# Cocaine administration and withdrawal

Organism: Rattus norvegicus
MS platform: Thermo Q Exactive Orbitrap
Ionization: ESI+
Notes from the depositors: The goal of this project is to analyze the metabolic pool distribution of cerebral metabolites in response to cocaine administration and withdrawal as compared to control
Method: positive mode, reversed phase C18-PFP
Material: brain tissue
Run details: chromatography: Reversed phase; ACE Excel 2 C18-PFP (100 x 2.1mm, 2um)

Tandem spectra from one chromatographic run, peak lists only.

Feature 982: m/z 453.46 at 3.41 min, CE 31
209.17 / 11
226.24 / 6
336.31 / 6
435.39 / 100
436.33 / 34

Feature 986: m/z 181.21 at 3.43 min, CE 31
133.18 / 52
134.15 / 100
135.12 / 35
136.12 / 5

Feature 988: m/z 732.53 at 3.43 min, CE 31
517.93 / 20
550.55 / 22
551.49 / 30
697.82 / 31
698.84 / 35
715.36 / 36
716.34 / 42
720.25 / 100
721.78 / 57
732.43 / 25

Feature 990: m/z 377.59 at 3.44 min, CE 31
243.12 / 19
268.26 / 14
316.19 / 19
331.15 / 20
333.20 / 31
334.15 / 19
346.23 / 14
359.32 / 38
360.17 / 100
377.29 / 17

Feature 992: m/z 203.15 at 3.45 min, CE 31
156.16 / 16
158.30 / 20
159.15 / 100
160.17 / 8
171.21 / 4
172.09 / 4
184.14 / 8
185.16 / 14
186.13 / 13

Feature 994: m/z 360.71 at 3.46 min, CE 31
298.27 / 13
312.20 / 37
313.15 / 66
314.24 / 54
315.91 / 17
317.10 / 100
331.26 / 12
341.27 / 14
342.29 / 45
343.26 / 32

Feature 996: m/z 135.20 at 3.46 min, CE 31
89.15 / 100
107.26 / 6
135.13 / 25

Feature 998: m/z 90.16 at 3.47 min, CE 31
61.02 / 19
61.97 / 93
72.08 / 100
90.11 / 8

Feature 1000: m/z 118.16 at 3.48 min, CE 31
72.08 / 100

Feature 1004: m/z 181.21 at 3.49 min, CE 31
132.28 / 5
133.16 / 60
134.12 / 100
135.12 / 27
149.06 / 4

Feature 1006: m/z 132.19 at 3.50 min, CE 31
86.13 / 100

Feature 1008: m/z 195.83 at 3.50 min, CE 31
149.23 / 4
151.12 / 4
163.31 / 23
163.99 / 100
177.06 / 11
178.13 / 12

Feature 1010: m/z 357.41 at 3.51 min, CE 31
340.22 / 77
348.64 / 100

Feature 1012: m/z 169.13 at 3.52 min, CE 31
123.14 / 5
136.95 / 13
141.16 / 9
150.14 / 83
151.12 / 100

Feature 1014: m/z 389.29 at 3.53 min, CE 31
312.24 / 10
313.25 / 100
314.21 / 18
324.40 / 7
325.22 / 45
326.28 / 11
343.22 / 15
370.22 / 10
371.27 / 80
372.22 / 20

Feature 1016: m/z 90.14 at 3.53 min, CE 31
60.53 / 10
61.76 / 100
72.11 / 73

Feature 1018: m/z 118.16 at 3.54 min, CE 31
72.12 / 100

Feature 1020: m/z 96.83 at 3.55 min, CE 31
55.12 / 39
67.21 / 9
68.13 / 5
69.18 / 88
79.11 / 100
97.12 / 8

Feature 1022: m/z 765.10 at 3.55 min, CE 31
304.85 / 22
452.51 / 20
608.34 / 100
609.38 / 24
678.16 / 21
684.90 / 37
685.51 / 20
708.34 / 20
709.05 / 44
717.92 / 40

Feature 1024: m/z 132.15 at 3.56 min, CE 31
86.11 / 100

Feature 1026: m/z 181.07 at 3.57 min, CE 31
132.33 / 4
133.18 / 59
134.13 / 100
135.10 / 19
148.98 / 22
163.07 / 6

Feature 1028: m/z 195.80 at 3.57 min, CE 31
163.93 / 100
177.05 / 5
178.07 / 6

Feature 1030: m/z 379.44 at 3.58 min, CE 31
362.23 / 65
370.60 / 100
371.26 / 4

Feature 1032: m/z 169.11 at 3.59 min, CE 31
136.99 / 11
141.10 / 13
150.12 / 87
151.09 / 100

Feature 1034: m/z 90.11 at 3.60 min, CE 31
58.04 / 4
60.03 / 4
60.93 / 14
61.92 / 100
72.04 / 86
90.08 / 6

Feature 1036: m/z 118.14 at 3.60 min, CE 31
72.13 / 100

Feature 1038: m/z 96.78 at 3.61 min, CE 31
55.15 / 38
67.01 / 10
69.15 / 84
79.15 / 100
97.00 / 9

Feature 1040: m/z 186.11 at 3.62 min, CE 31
110.09 / 88
123.16 / 11
139.15 / 19
140.15 / 15
154.05 / 11
157.12 / 26
167.07 / 100
168.24 / 47
169.07 / 69
170.09 / 11

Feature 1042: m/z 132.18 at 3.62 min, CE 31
86.23 / 100

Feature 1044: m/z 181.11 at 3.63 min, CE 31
132.39 / 5
133.11 / 58
134.10 / 100
135.11 / 22
148.99 / 26
162.07 / 5
163.06 / 7

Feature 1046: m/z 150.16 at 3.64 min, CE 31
104.24 / 5
107.08 / 64
121.06 / 26
122.11 / 20
123.08 / 94
130.04 / 11
131.08 / 82
132.10 / 100
133.05 / 48
150.07 / 16

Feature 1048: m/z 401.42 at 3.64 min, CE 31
384.23 / 83
392.64 / 100
393.32 / 6

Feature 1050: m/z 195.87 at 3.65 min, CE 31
163.90 / 100
178.11 / 7

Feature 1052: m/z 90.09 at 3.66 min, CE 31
60.27 / 6
61.43 / 42
62.11 / 74
72.15 / 100
90.12 / 6

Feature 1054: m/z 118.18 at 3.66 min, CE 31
72.10 / 100

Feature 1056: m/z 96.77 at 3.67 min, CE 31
55.21 / 70
67.16 / 18
69.11 / 98
79.16 / 100
96.99 / 11

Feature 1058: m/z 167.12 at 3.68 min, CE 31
107.18 / 5
120.14 / 69
121.19 / 18
123.14 / 8
134.96 / 100
138.09 / 9
139.15 / 9
148.15 / 7
149.11 / 50
150.13 / 53

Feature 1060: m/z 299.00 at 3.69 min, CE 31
150.08 / 100

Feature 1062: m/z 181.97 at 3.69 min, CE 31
133.16 / 50
134.13 / 100
135.11 / 41
136.13 / 4

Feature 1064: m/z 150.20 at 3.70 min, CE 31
107.20 / 4
122.14 / 15
123.19 / 8
130.18 / 13
131.10 / 89
132.09 / 100
133.21 / 15
150.10 / 20

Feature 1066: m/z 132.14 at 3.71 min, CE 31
86.10 / 100

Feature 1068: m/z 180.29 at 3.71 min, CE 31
132.23 / 4
133.16 / 38
134.14 / 51
135.19 / 10
161.15 / 18
163.01 / 100

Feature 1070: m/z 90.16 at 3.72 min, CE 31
60.44 / 9
61.45 / 38
62.08 / 78
72.02 / 100
73.12 / 5

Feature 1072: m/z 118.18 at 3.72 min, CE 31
72.13 / 100

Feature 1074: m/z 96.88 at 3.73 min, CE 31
55.23 / 45
69.03 / 66
79.05 / 100
97.06 / 7

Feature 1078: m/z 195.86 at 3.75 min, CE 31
150.09 / 5
163.92 / 100
167.12 / 7
177.06 / 7
178.06 / 6

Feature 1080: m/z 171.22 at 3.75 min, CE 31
72.07 / 12
89.08 / 100
152.08 / 6

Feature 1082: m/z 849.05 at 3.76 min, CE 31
579.13 / 45
633.13 / 55
641.96 / 60
642.80 / 40
690.23 / 62
698.65 / 100
699.39 / 41
707.27 / 79
767.43 / 54
837.24 / 43

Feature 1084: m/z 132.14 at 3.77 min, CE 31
86.26 / 100

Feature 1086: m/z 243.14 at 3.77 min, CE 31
172.12 / 100
173.13 / 12
198.06 / 70
199.11 / 10
200.07 / 82
201.12 / 8
216.08 / 16
225.27 / 6
226.01 / 24
243.06 / 11

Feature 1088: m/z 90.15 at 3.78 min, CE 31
61.40 / 61
62.16 / 64
72.12 / 100
90.21 / 4

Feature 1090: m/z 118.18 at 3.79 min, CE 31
72.16 / 100

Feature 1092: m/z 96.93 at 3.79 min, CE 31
55.20 / 32
66.88 / 12
68.02 / 6
69.26 / 100
79.11 / 84

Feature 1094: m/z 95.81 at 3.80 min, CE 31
67.14 / 100
68.23 / 38
78.23 / 10

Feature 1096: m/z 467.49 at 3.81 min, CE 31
229.67 / 8
251.61 / 8
273.50 / 8
295.56 / 5
317.48 / 5
414.66 / 4
436.87 / 7
450.28 / 100
458.71 / 49

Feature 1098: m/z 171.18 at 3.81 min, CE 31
72.07 / 11
89.08 / 100

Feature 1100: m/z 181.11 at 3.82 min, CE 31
133.09 / 61
134.14 / 100
135.13 / 21
148.98 / 29
162.03 / 4
163.10 / 7

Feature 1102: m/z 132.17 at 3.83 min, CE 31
86.23 / 100

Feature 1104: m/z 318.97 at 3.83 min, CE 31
167.20 / 10
272.20 / 25
273.25 / 4
300.19 / 100
301.16 / 9

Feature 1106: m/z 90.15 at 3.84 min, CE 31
59.45 / 5
60.65 / 15
61.45 / 45
62.12 / 76
72.06 / 100
73.16 / 7
